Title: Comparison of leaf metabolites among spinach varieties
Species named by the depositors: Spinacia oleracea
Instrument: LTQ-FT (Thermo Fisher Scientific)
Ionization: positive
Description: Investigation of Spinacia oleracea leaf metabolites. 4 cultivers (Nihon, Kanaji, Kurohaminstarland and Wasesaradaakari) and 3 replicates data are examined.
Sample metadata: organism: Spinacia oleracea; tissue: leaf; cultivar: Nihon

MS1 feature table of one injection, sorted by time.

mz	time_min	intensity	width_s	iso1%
540.947	23.56	2.5e4	28	-
696.295	23.56	1.7e4	13	-
423.604	23.59	5.1e4	9	-
423.609	23.59	4.7e4	9	-
463.605	23.59	4.5e4	9	-
1083.356	23.63	5.1e4	8	-
375.155	23.63	3.5e4	8	-
142.097	23.63	3.5e4	23	-
143.118	23.63	1.2e4	20	-
610.211	23.63	1.2e4	15	-
979.948	23.73	3.2e4	19	-
677.281	23.78	5.1e4	11	-
788.276	23.78	3.1e4	11	-
527.076	23.81	4.6e4	26	55
356.097	23.81	2.2e4	9	-
378.557	23.81	1.6e4	21	-
376.031	23.81	1.6e4	37	-
391.284	23.81	1.3e4	69	-
250.552	23.85	1.4e4	31	-
865.097	23.85	1.0e4	18	-
380.023	23.85	5.7e3	21	-
1032.256	23.89	8.9e3	14	-
324.207	23.89	6.4e3	17	-
266.232	23.92	5.0e4	51	-
206.081	23.92	1.3e4	18	-
356.097	23.96	4.0e4	16	-
339.071	23.96	3.9e4	21	-
823.171	23.96	2.8e4	19	50
1353.262	23.96	2.7e4	18	-
696.167	23.96	2.7e4	19	-
1203.203	23.96	1.7e4	10	-
1054.150	23.96	1.3e4	23	-
865.598	23.96	1.0e4	19	-
1391.205	23.96	8.5e3	12	-
376.045	23.96	8.0e3	44	-
142.097	24.02	3.1e4	12	-
249.206	24.02	1.7e4	18	-
464.049	24.02	1.2e4	18	-
1032.166	24.05	1.9e4	19	-
731.054	24.05	1.6e4	24	-
1037.164	24.05	1.1e4	14	-
347.076	24.05	1.1e4	18	-
1053.146	24.09	2.9e4	21	-
521.092	24.09	2.9e4	6	-
699.104	24.09	2.3e4	25	-
866.644	24.09	2.0e4	16	-
394.329	24.09	1.3e4	22	-
947.295	24.09	5.9e3	14	-
817.219	24.12	4.5e4	9	-
979.446	24.12	3.2e4	35	58
1148.477	24.12	1.5e4	30	103
394.343	24.12	1.3e4	28	-
847.188	24.16	3.3e4	10	-
459.071	24.16	1.6e4	28	-
653.300	24.16	1.0e4	21	-
475.043	24.16	8.1e3	14	-
811.917	24.20	8.4e3	17	-
142.097	24.25	3.6e4	42	-
614.265	24.28	3.3e4	8	-
376.034	24.28	2.4e4	12	-
810.378	24.28	1.5e4	10	72
540.612	24.31	4.0e4	18	-
678.349	24.31	3.4e4	7	-
611.287	24.31	2.2e4	18	-
376.042	24.31	2.0e4	48	-
612.207	24.31	1.8e4	10	-
224.185	24.34	1.5e4	58	-
1045.151	24.39	5.1e4	14	44
542.081	24.39	4.2e4	8	-
1495.712	24.39	2.3e4	16	-
1064.185	24.39	2.0e4	9	-
522.607	24.39	1.8e4	11	-
207.159	24.39	8.7e3	18	-
394.338	24.42	2.3e4	13	-
143.118	24.42	1.5e4	53	-
523.588	24.42	9.7e3	16	-
523.079	24.47	2.7e4	13	-
174.370	24.47	1.6e4	11	-
261.547	24.47	1.4e4	13	-
261.556	24.49	5.1e4	16	39
377.041	24.49	4.2e4	35	-
261.560	24.49	1.3e4	11	-
523.052	24.49	7.4e3	11	-
1062.235	24.52	3.4e4	16	-
382.029	24.52	1.8e4	25	-
523.143	24.52	1.8e4	8	-
262.056	24.55	4.6e4	16	-
679.273	24.55	4.4e4	10	-
1201.398	24.55	3.5e4	6	-
363.084	24.55	2.3e4	7	-
381.035	24.55	1.7e4	8	-
1071.464	24.55	1.6e4	11	-
677.281	24.58	3.9e4	14	-
1131.381	24.58	3.2e4	8	41
249.206	24.58	2.3e4	38	-
142.097	24.60	3.7e4	13	-
567.134	24.60	3.0e4	5	-
378.031	24.60	2.0e4	24	-
541.281	24.63	1.3e4	16	-
612.208	24.66	1.6e4	10	-
188.019	24.70	7.4e3	10	-
1119.521	24.73	4.4e4	5	70
468.189	24.73	2.6e4	10	-
678.284	24.73	1.8e4	15	-
224.185	24.73	1.7e4	8	-
649.233	24.76	2.1e4	8	-
235.177	24.76	1.6e4	131	-
669.165	24.79	4.2e4	8	-
810.398	24.79	1.2e4	18	-
607.265	24.79	1.2e4	21	-
391.284	24.79	1.0e4	13	-
236.184	24.84	3.5e4	30	-
379.038	24.87	3.2e4	87	-
347.076	24.87	2.2e4	26	-
394.341	24.87	1.0e4	15	-
1150.062	24.89	3.1e4	7	-
701.280	24.89	2.0e4	9	-
609.263	24.89	1.7e4	30	-
698.245	24.89	1.3e4	9	-
379.645	24.89	1.0e4	9	-
339.645	24.94	4.7e4	12	-
377.041	24.94	4.3e4	21	-
339.655	24.94	4.3e4	9	-
696.325	24.94	3.8e4	12	-
690.283	24.94	3.1e4	7	81
1017.362	24.94	2.4e4	9	-
695.293	24.94	2.2e4	9	54
249.206	24.94	1.9e4	40	-
1495.714	24.94	1.6e4	23	-
371.650	24.94	1.6e4	10	-
198.185	24.94	1.3e4	38	-
266.232	24.96	5.0e4	30	-
339.652	24.96	4.8e4	10	-
509.129	24.96	3.2e4	6	-
679.335	24.96	3.2e4	12	21
376.032	24.96	1.8e4	22	-
224.185	24.96	1.6e4	20	-
143.118	24.96	1.3e4	37	-
610.211	24.96	9.6e3	26	-
188.019	24.96	9.3e3	13	-
810.879	24.99	1.4e4	38	-
809.395	25.02	2.5e4	12	-
541.281	25.02	1.8e4	15	-
1150.527	25.02	1.7e4	8	-
376.045	25.02	7.4e3	15	-
1133.500	25.04	2.7e4	12	-
469.353	25.07	1.8e4	37	49
1147.479	25.09	4.0e4	12	72
823.375	25.09	2.7e4	10	-
1164.507	25.09	1.3e4	9	-
693.276	25.12	2.6e4	9	-
347.076	25.12	2.1e4	9	-
380.026	25.12	6.5e3	25	-
142.097	25.16	3.6e4	15	-
235.179	25.22	3.5e4	46	-
771.401	25.22	2.2e4	9	-
1078.974	25.24	2.1e4	15	-
621.076	25.24	1.5e4	15	-
269.064	25.27	3.6e4	7	-
1111.187	25.27	3.1e4	13	51
179.042	25.27	3.0e4	11	-
1073.299	25.27	1.5e4	10	-
268.559	25.30	5.1e4	15	29
1145.396	25.30	4.8e4	15	73
142.097	25.30	3.6e4	19	-
179.041	25.30	3.4e4	11	-
536.623	25.30	2.5e4	10	-
1495.710	25.30	2.1e4	83	-
179.039	25.30	8.7e3	11	-
349.579	25.33	2.0e4	18	-
536.610	25.33	1.3e4	13	-
269.059	25.33	8.4e3	10	-
224.185	25.37	1.5e4	23	-
266.232	25.40	4.5e4	5	-
236.184	25.40	3.0e4	10	-
142.098	25.43	3.1e4	20	-
659.271	25.46	3.0e4	15	-
809.396	25.46	1.8e4	17	-
609.263	25.46	1.5e4	54	-
361.091	25.52	2.3e4	31	-
198.185	25.52	1.2e4	11	-
266.232	25.55	4.3e4	14	-
595.129	25.55	4.3e4	8	-
611.287	25.60	2.4e4	67	-
249.206	25.60	1.9e4	21	-
469.353	25.63	2.1e4	54	-
376.029	25.63	1.9e4	169	-
142.097	25.66	3.4e4	56	-
188.019	25.66	1.2e4	22	-
376.034	25.69	3.3e4	22	-
224.185	25.69	1.5e4	16	-
266.232	25.83	4.1e4	21	-
236.184	25.83	3.3e4	22	-
378.031	25.83	2.6e4	31	-
382.029	25.83	1.1e4	23	-
540.946	25.86	4.1e4	58	-
1397.618	25.92	4.3e4	8	64
718.287	25.92	3.6e4	8	-
1414.645	25.92	3.2e4	8	-
378.041	25.92	1.1e4	14	-
